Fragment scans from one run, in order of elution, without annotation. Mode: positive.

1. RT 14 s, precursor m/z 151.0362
(82.0138, 25),(84.0120, 3),(86.9930, 63),(87.9936, 7),(88.9933, 5),(96.9875, 12),(100.0247, 32),(101.0257, 4),(102.0179, 2),(104.0155, 2),(104.1109, 3),(105.0039, 100),(106.0036, 2),(107.0053, 5),(110.0096, 10),(118.0351, 54),(119.0357, 2),(123.0149, 91),(124.0135, 5),(125.0115, 2),(128.0188, 34),(129.0210, 6),(146.0323, 19),(146.9442, 2),(147.0369, 4).

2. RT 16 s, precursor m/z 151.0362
(82.0129, 6),(85.0428, 11),(86.9944, 68),(87.9967, 18),(96.9895, 6),(100.0241, 34),(105.0042, 100),(106.0052, 18),(106.9977, 8),(110.0129, 12),(118.0355, 32),(120.0306, 4),(123.0144, 61),(128.0232, 34),(146.0321, 39),(147.0376, 8).

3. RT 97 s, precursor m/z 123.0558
(78.0343, 23),(80.0495, 100),(81.0560, 3),(91.0504, 2),(96.0444, 27),(105.0460, 6),(106.0310, 3),(123.0570, 69).

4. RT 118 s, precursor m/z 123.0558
(78.0345, 5),(80.0505, 80),(80.1056, 2),(96.0451, 46),(105.0443, 5),(106.0097, 3),(123.0572, 100).

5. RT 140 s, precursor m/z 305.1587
(79.0235, 11),(79.0542, 9),(81.0357, 10),(83.0576, 15),(84.0641, 12),(84.0816, 21),(86.0969, 23),(87.0988, 10),(91.0544, 12),(95.0589, 14),(110.0731, 16),(119.0610, 9),(120.0837, 16),(131.0625, 9),(134.9948, 9),(136.0785, 10),(139.1066, 9),(147.0791, 9),(149.0878, 9),(175.1273, 9),(177.0542, 10),(192.0010, 9),(197.9970, 10),(205.0887, 10),(209.0807, 11),(233.0610, 9),(237.1254, 10),(305.1571, 100).

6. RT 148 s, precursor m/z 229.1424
(77.0092, 7),(95.0816, 7),(108.0916, 6),(111.0443, 10),(123.1198, 7),(132.0610, 10),(135.0828, 7),(145.1005, 5),(153.0537, 5),(185.0525, 7),(193.1279, 5),(229.1432, 100).

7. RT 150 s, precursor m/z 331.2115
(79.0519, 30),(81.0694, 38),(89.9922, 13),(91.0524, 13),(95.0847, 21),(98.0567, 13),(99.0887, 12),(109.0632, 23),(121.1025, 25),(122.0950, 14),(123.0810, 26),(123.1176, 24),(125.0079, 16),(125.0584, 14),(137.0475, 22),(137.1044, 16),(144.0238, 15),(162.0983, 12),(168.9660, 16),(198.0911, 17),(200.9801, 13),(202.9683, 28),(216.0812, 14),(219.1315, 13),(251.1332, 12),(268.1431, 15),(329.1920, 41),(331.2096, 100).

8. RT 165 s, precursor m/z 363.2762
(79.0533, 16),(83.0807, 4),(84.0792, 7),(86.0940, 6),(91.0558, 9),(93.0385, 7),(105.0431, 5),(117.0672, 7),(121.0129, 17),(121.1049, 4),(123.0817, 9),(125.0003, 13),(129.0694, 6),(137.0088, 8),(153.0051, 18),(154.0055, 4),(155.0201, 42),(166.0921, 5),(171.0149, 100),(172.0151, 11),(173.0187, 8),(184.0739, 7),(189.0246, 7),(193.1211, 5),(213.1100, 5),(226.8836, 5),(361.1666, 5),(361.2110, 5).

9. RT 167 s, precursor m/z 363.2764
(75.0260, 17),(93.0364, 7),(93.0702, 10),(94.0390, 5),(113.0086, 5),(115.0556, 9),(121.0153, 25),(122.0146, 8),(124.9980, 6),(137.0082, 28),(138.9904, 6),(153.0034, 20),(154.0051, 13),(155.0196, 61),(157.0008, 33),(157.0229, 8),(161.1314, 6),(171.0145, 100),(173.0149, 18),(173.1005, 5),(184.0751, 8),(191.1529, 7),(196.0758, 6),(223.1145, 6),(229.1597, 5),(276.0022, 5),(361.2012, 5),(363.2748, 5).

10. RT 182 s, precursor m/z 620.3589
(79.0504, 4),(86.0967, 55),(87.0988, 4),(88.0411, 2),(91.0513, 3),(95.0892, 2),(98.9827, 4),(104.1094, 4),(105.0449, 3),(118.0875, 2),(123.0783, 4),(125.0001, 38),(146.9843, 3),(152.0318, 3),(181.0617, 2),(184.0745, 100),(185.0807, 7),(195.0884, 2).

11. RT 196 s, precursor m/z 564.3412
(83.0486, 2),(83.0843, 3),(85.0280, 10),(86.0963, 47),(91.0529, 3),(98.9850, 10),(104.1047, 13),(116.9951, 2),(124.9999, 43),(143.0107, 2),(184.0740, 100),(185.0786, 8),(423.3127, 10),(424.3063, 3),(425.3267, 2).

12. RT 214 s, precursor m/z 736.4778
(86.0963, 21),(104.1066, 2),(125.0002, 16),(184.0741, 100),(185.0782, 5),(686.4467, 2).

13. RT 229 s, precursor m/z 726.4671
(79.0534, 2),(86.0964, 25),(98.9857, 2),(104.1069, 3),(125.0000, 25),(184.0738, 100),(185.0761, 5).

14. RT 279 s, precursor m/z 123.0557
(78.0340, 6),(80.0496, 100),(80.0945, 3),(81.0582, 6),(95.0508, 5),(96.0436, 26),(105.0745, 7),(106.0276, 7),(107.0695, 7),(116.9757, 7),(123.0569, 80).

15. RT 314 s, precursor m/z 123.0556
(78.0317, 15),(80.0496, 100),(81.0522, 7),(96.0439, 28),(97.0461, 2),(106.0284, 19),(123.0534, 73).

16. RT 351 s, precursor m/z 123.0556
(78.0330, 9),(80.0507, 43),(96.0423, 46),(106.0276, 6),(123.0577, 100).

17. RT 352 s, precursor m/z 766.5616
(79.0544, 3),(81.0700, 5),(86.0962, 23),(91.0540, 5),(93.0703, 3),(95.0863, 4),(105.0694, 2),(119.0859, 3),(125.0003, 20),(184.0741, 100),(185.0780, 6),(623.5070, 3),(625.5174, 5),(626.5238, 3).

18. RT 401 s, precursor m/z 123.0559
(78.0360, 22),(80.0493, 78),(96.0468, 14),(105.0410, 3),(123.0572, 100).

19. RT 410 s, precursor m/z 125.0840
(81.0513, 100),(83.0598, 89),(97.0469, 59),(106.0653, 40).

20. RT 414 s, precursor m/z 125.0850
(82.0528, 80),(83.0599, 52),(84.0590, 100).

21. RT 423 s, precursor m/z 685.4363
(81.0693, 4),(86.0944, 3),(91.0560, 6),(101.1181, 3),(105.0703, 3),(106.0690, 3),(107.0490, 4),(123.9936, 3),(131.0829, 3),(147.1163, 3),(239.2429, 4),(252.0561, 5),(328.0828, 5),(329.0796, 5),(383.1439, 9),(384.1448, 11),(401.1636, 3),(439.2039, 5),(440.2144, 8),(441.2081, 5),(496.2749, 7),(497.2669, 4),(552.3325, 7),(553.3400, 6),(608.3842, 4),(665.4631, 6),(672.0902, 4),(685.4351, 100).

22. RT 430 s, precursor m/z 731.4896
(75.0427, 3),(75.0995, 12),(81.0709, 3),(83.0851, 4),(86.0973, 22),(125.0002, 27),(184.0743, 100),(185.0766, 4),(251.0502, 4),(263.2444, 6),(294.3203, 4),(327.0798, 5),(336.0199, 5),(337.2726, 11),(383.1415, 8),(384.1397, 4),(439.2085, 6),(495.2697, 16),(496.2784, 3),(551.3351, 3),(603.2742, 4),(685.4271, 5),(686.4421, 58),(687.3673, 3),(687.4449, 47),(688.4630, 4),(689.4327, 4),(731.4937, 4).

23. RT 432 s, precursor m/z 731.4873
(75.0995, 14),(83.0865, 4),(86.0958, 23),(87.0444, 5),(93.0700, 4),(95.0830, 5),(120.0898, 4),(125.0007, 20),(184.0747, 100),(185.0771, 4),(249.2177, 3),(251.0428, 7),(327.0806, 6),(328.0833, 5),(337.2762, 16),(340.2965, 5),(383.1349, 12),(392.2912, 3),(439.2058, 8),(495.2681, 14),(496.2725, 7),(551.3239, 6),(607.4040, 4),(663.4415, 7),(685.4370, 6),(686.4381, 45),(687.4413, 49),(688.4369, 12).

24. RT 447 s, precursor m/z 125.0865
(83.0623, 58),(84.0629, 31),(96.0682, 22),(106.0650, 25),(125.0853, 100).

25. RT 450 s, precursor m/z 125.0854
(83.0602, 88),(107.0563, 19),(125.0881, 100).

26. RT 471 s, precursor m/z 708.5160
(91.0551, 11),(109.0943, 4),(137.1351, 4),(147.1154, 16),(148.1272, 3),(251.0461, 26),(307.1096, 6),(308.1187, 3),(327.0792, 100),(328.0846, 21),(329.0932, 4),(363.1734, 4),(383.1428, 85),(384.1454, 22),(439.2022, 100),(440.2046, 14),(457.2167, 4),(495.2690, 94),(496.2661, 20),(551.3342, 33),(552.3331, 14),(553.3367, 5),(569.5623, 3),(607.3904, 28),(608.3970, 14),(663.4589, 28),(664.4655, 12),(708.5095, 10).

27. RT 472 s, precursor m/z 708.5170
(83.0832, 5),(84.0889, 6),(91.0610, 5),(125.0002, 5),(147.1142, 22),(148.1239, 5),(184.0759, 10),(212.0399, 5),(251.0495, 27),(307.1086, 25),(327.0788, 82),(328.0834, 35),(352.9097, 5),(383.1403, 85),(384.1450, 22),(439.2039, 78),(440.2063, 36),(441.2074, 8),(495.2648, 100),(496.2687, 50),(497.2722, 13),(551.3290, 58),(552.3323, 11),(607.3821, 39),(608.3955, 11),(663.4532, 25),(664.4551, 27),(708.5123, 17).

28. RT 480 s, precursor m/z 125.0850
(83.0596, 100),(84.0621, 32),(97.0495, 31),(109.0653, 25).

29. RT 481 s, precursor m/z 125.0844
(83.0607, 100),(108.0621, 31),(125.0832, 89).

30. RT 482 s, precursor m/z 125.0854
(83.0596, 100),(84.0427, 11),(107.0609, 25).

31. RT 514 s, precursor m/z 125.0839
(83.0602, 100),(107.0596, 47),(108.0617, 13),(116.9723, 10),(125.0860, 64).

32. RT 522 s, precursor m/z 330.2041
(80.0493, 10),(83.0608, 100),(83.9758, 6),(84.0598, 5),(95.0454, 4),(106.0544, 7),(107.0593, 6),(108.0446, 7),(124.0885, 82),(125.0735, 12),(148.0863, 43),(149.0712, 7),(149.0898, 8),(157.0656, 7),(165.1139, 63),(166.1154, 6),(189.1146, 10),(190.0995, 9),(198.0704, 3),(207.1226, 12),(230.1459, 22),(230.1982, 7),(231.1289, 4),(234.8869, 4),(271.1774, 7),(272.1459, 7).

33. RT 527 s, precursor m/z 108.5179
(74.9265, 10),(74.9979, 4),(76.9324, 10),(92.9491, 18),(97.0108, 15),(98.0068, 12),(106.0162, 100).

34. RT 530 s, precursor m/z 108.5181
(87.0041, 23),(88.0053, 29),(89.0028, 29),(92.9469, 12),(96.0079, 10),(97.0097, 100),(98.0079, 15),(103.9500, 10),(106.0144, 100),(107.0108, 6).

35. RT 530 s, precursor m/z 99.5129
(76.9315, 17),(84.9438, 12),(85.9389, 11),(92.9479, 20),(93.9581, 8),(97.0081, 100),(98.0048, 5).

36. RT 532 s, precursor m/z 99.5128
(74.9374, 45),(80.0276, 11),(87.0045, 12),(88.0055, 19),(90.9451, 12),(92.9475, 23),(93.0036, 11),(94.0889, 4),(96.0087, 11),(97.0103, 100),(98.0096, 18).

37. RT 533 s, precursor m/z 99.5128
(74.9378, 18),(76.9333, 9),(77.9998, 12),(84.0042, 8),(84.9442, 5),(87.0060, 17),(88.0040, 19),(90.9482, 17),(91.0329, 13),(91.9467, 7),(92.9485, 15),(93.9539, 8),(96.0104, 52),(97.0106, 100),(98.0081, 10).

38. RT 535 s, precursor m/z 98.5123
(74.9983, 14),(78.0012, 14),(79.0002, 14),(85.0878, 4),(87.0030, 95),(88.0040, 33),(89.0277, 19),(89.9556, 14),(90.9492, 40),(94.9433, 10),(95.0101, 4),(96.0108, 100),(97.0101, 86).

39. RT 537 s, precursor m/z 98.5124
(74.9974, 15),(84.0029, 19),(87.0043, 94),(88.9504, 16),(90.9465, 18),(94.9448, 10),(96.0120, 100),(97.0107, 37).

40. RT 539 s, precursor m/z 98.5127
(74.9340, 18),(87.0058, 68),(88.9526, 11),(90.9479, 50),(96.0087, 100).

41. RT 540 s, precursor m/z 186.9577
(84.9597, 28),(90.9500, 55),(93.9557, 16),(97.9695, 25),(100.9404, 14),(101.9562, 12),(104.9652, 15),(105.0592, 20),(107.9514, 13),(108.9550, 21),(113.9626, 14),(114.9739, 13),(115.9774, 37),(117.9751, 12),(118.9431, 50),(118.9675, 100),(119.9413, 19),(120.0796, 16),(124.0881, 69),(125.9595, 16),(125.9865, 12),(132.9577, 14),(132.9809, 19),(135.9481, 32),(136.9523, 64),(137.0125, 13),(149.0832, 17),(186.9617, 15).

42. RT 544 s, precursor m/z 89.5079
(75.4985, 87),(84.0063, 100),(84.4985, 87),(84.6747, 72),(87.0015, 79).

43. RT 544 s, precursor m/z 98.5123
(84.0039, 5),(85.0032, 5),(87.0034, 100),(90.9472, 46),(91.9555, 5),(95.0119, 6),(96.0095, 86),(97.0088, 11).

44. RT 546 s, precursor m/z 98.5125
(74.9984, 5),(77.9989, 5),(84.0030, 5),(86.0055, 5),(87.0044, 81),(88.0052, 6),(89.1078, 3),(89.9609, 3),(90.9480, 71),(95.0124, 8),(96.0098, 100).

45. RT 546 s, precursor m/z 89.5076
(77.9985, 23),(84.0047, 22),(86.9168, 23),(87.0046, 100),(87.0312, 21),(87.0819, 18),(87.1019, 10).

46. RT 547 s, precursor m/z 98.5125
(77.0004, 7),(78.0009, 9),(84.9994, 4),(87.0036, 82),(88.0228, 6),(90.9476, 41),(96.0097, 100),(97.0099, 14).

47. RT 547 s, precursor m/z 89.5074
(75.4958, 19),(84.5015, 75),(86.0044, 18),(87.0040, 100).

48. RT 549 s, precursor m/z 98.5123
(77.9977, 8),(82.9978, 8),(87.0037, 62),(87.0996, 7),(88.9560, 4),(90.9486, 40),(93.0074, 14),(96.0089, 100),(97.0086, 6).

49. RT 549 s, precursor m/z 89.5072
(75.4968, 54),(76.5120, 19),(85.5160, 19),(86.0056, 17),(87.0034, 100).

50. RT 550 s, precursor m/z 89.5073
(75.4943, 19),(76.5148, 18),(77.9987, 12),(79.6675, 18),(84.3991, 15),(84.5041, 49),(87.0040, 100).

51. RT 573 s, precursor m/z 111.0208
(87.0045, 80),(88.9513, 6),(89.9555, 7),(90.9482, 23),(96.0115, 100),(97.0097, 35),(98.0073, 9),(99.9456, 10),(105.0123, 18),(106.0158, 49),(107.0142, 33),(108.9577, 20).

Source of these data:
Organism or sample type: Mus musculus
Instrument: maXis
Study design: Mice were infected with Trypanosoma cruzi strains and hearts were sampled during acute and chronic infection alongside uninfected age-matched controls. Hearts were divided into sections from base to apex and extracted with aqueous and organic solvents to map metabolite changes in Chagas disease.
Preparation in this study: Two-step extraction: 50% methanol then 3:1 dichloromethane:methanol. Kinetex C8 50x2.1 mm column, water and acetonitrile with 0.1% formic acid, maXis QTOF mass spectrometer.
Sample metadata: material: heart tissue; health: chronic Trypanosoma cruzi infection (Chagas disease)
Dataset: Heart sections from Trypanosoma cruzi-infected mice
